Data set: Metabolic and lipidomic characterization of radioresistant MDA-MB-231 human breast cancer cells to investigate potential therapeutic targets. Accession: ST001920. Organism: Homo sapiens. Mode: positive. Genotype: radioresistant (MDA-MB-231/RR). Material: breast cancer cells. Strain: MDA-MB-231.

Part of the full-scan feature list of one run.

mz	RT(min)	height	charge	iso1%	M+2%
1007.3	1.97	1.7e4	-	-	-
762.3	1.97	2.6e4	-	-	-
591.3	1.97	2.1e4	-	-	-
763.8	1.97	1.8e4	-	-	-
593.8	1.97	2.5e4	-	-	-
668.3	1.97	1.6e4	-	-	-
792.6	1.97	2.0e4	-	-	-
836.4	1.97	1.8e4	-	-	-
508.2	1.97	1.7e4	-	-	-
580.3	1.97	1.6e4	-	-	-
1014.4	1.97	3.1e4	-	-	-
607.0	1.97	2.3e4	-	-	-
817.8	1.97	2.0e4	-	-	-
1008.8	1.98	1.9e4	-	-	-
508.8	1.98	1.8e4	-	-	-
791.2	1.98	1.8e4	-	-	-
752.6	1.98	1.8e4	-	-	-
626.9	1.98	2.6e4	1	56	-
851.3	1.98	2.3e4	-	-	-
532.4	1.99	2.1e4	-	-	-
